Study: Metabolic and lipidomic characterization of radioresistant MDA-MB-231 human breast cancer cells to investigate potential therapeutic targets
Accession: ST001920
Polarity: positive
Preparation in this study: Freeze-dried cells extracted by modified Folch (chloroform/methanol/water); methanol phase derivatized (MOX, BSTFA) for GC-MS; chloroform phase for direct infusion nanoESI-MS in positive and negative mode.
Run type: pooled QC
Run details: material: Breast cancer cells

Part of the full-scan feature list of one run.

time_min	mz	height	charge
0.91	615.1	2.1e4	1
0.91	721.3	2.0e4	-
0.91	808.2	1.9e4	-
0.91	1041.7	1.7e4	-
0.91	730.4	1.7e4	-
0.91	721.0	1.6e4	1
0.91	578.4	3.3e4	-
0.91	776.0	2.4e4	-
0.91	748.4	2.1e4	1
0.91	1168.4	2.0e4	-
0.91	537.1	1.9e4	-
0.91	986.3	1.8e4	-
0.91	816.3	3.2e4	-
0.91	822.7	2.4e4	1
0.91	612.1	2.1e4	-
0.91	843.8	1.9e4	1
0.91	616.4	1.9e4	-
0.91	611.5	2.2e4	-
0.91	814.3	1.8e4	-
0.91	813.0	1.8e4	1
0.92	579.5	1.9e4	-
0.92	1057.7	1.7e4	-
0.92	821.0	2.4e4	-
0.92	641.3	1.8e4	-
0.92	1168.6	1.8e4	1
0.92	1033.5	1.8e4	-
0.92	640.9	1.6e4	-
0.92	823.4	1.8e4	-
0.92	684.9	1.8e4	-
0.92	719.8	1.7e4	-
0.92	793.3	1.6e4	-
0.92	576.7	2.6e4	-
0.92	1039.6	2.2e4	-
0.92	607.6	1.6e4	-
0.92	896.0	2.5e4	-
0.92	623.1	1.9e4	-
0.92	750.3	1.6e4	-
0.92	596.8	1.6e4	-
0.92	614.8	1.6e4	-
0.93	1009.8	3.0e4	-
0.93	626.8	2.8e4	-
0.93	768.5	2.2e4	-
0.93	685.1	2.0e4	-
0.93	831.4	2.0e4	-
0.93	1041.4	2.0e4	-
0.93	631.0	1.9e4	-
0.93	1044.0	1.8e4	1
0.93	1061.9	1.6e4	-
0.93	593.3	2.5e4	-
0.93	592.5	2.5e4	-
0.93	894.3	2.0e4	-
0.93	504.6	1.9e4	-
0.93	593.5	1.8e4	-
0.93	616.0	1.6e4	-
0.93	768.5	2.8e4	1
0.93	832.9	2.6e4	-
0.93	1035.0	2.6e4	-
0.93	783.5	2.3e4	-
0.93	627.4	1.9e4	-
0.93	824.7	1.8e4	-
0.93	776.3	1.7e4	-
0.93	1040.9	1.7e4	-
0.93	615.5	1.6e4	-
0.93	734.8	2.8e4	-
0.93	824.9	2.2e4	-
0.93	686.1	2.0e4	-
0.93	1037.8	2.0e4	1
0.93	792.4	1.7e4	1
0.93	782.2	1.7e4	-
0.93	748.9	1.7e4	-
0.93	824.5	1.7e4	-
0.93	759.9	3.0e4	-
0.93	758.1	2.7e4	-
0.93	895.0	2.4e4	-
0.93	734.2	2.4e4	-
0.93	579.6	2.3e4	-
0.93	748.6	1.8e4	-
0.93	798.0	1.7e4	-
0.93	718.0	1.7e4	-
0.93	999.2	1.6e4	-
0.94	782.5	2.8e4	-
0.94	704.5	2.6e4	-
0.94	564.3	2.1e4	-
0.94	523.1	1.7e4	-
0.94	622.8	1.6e4	-
0.94	684.1	2.2e4	-
0.94	591.6	1.6e4	-
0.94	808.5	2.2e4	-
0.94	985.0	1.9e4	-
0.94	797.7	1.7e4	-
0.94	532.2	3.4e4	-
0.94	704.5	2.1e4	-
0.94	842.0	1.7e4	-
0.94	810.1	1.6e4	-
0.95	733.1	2.9e4	-
0.95	624.7	2.1e4	-
0.95	705.4	1.7e4	-
0.95	704.1	1.6e4	-
0.95	642.0	1.6e4	-
0.95	722.4	1.6e4	-
